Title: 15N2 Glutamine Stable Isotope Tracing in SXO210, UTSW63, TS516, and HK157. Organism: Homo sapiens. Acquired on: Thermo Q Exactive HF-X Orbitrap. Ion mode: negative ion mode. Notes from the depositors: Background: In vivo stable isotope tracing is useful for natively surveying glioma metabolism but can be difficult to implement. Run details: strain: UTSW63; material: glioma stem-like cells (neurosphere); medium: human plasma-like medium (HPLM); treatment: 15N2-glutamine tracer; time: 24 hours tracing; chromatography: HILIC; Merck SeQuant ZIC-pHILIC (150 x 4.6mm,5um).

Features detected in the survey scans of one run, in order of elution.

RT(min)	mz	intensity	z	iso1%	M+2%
7.80	218.033	4.1e5	-	-	-
7.80	231.010	3.3e5	-	-	-
7.80	379.135	3.0e5	-	-	-
7.80	228.013	2.9e5	-	-	-
7.80	418.000	2.4e5	-	-	-
7.80	328.962	2.3e5	-	-	-
7.80	351.976	2.0e5	-	-	-
7.80	293.175	1.9e5	-	-	-
7.80	227.010	1.9e5	-	-	-
7.80	226.016	1.8e5	-	-	-
7.80	378.097	1.8e5	-	-	-
7.80	170.833	1.7e5	-	-	-
7.80	217.048	1.6e5	-	-	-
7.80	318.010	1.6e5	-	-	-
7.80	367.105	1.6e5	-	-	-
7.80	402.895	1.4e5	-	-	-
7.80	170.997	1.3e5	-	-	-
7.80	226.953	1.3e5	-	-	-
7.80	321.049	1.3e5	-	-	-
7.80	173.056	1.3e5	-	-	-
7.80	257.895	1.3e5	-	-	-
7.80	171.031	1.2e5	-	-	-
7.80	161.981	1.2e5	-	-	-
7.80	491.933	1.2e5	-	-	-
7.80	142.051	1.1e5	-	-	-
7.80	404.892	9.9e4	-	-	-
7.80	187.097	9.6e4	-	-	-
7.80	138.019	9.4e4	-	-	-
7.80	101.072	9.2e4	-	-	-
7.80	309.170	8.6e4	-	-	-
7.80	300.890	8.5e4	-	-	-
7.80	129.038	8.4e4	-	-	-
7.80	417.066	8.2e4	-	-	-
7.80	299.880	7.5e4	-	-	-
7.80	86.025	7.1e4	-	-	-
7.80	462.850	6.7e4	-	-	-
7.80	136.891	6.6e4	-	-	-
7.80	137.024	5.9e4	-	-	-
7.82	323.037	5.9e5	-	-	-
7.82	132.954	5.1e5	-	-	-
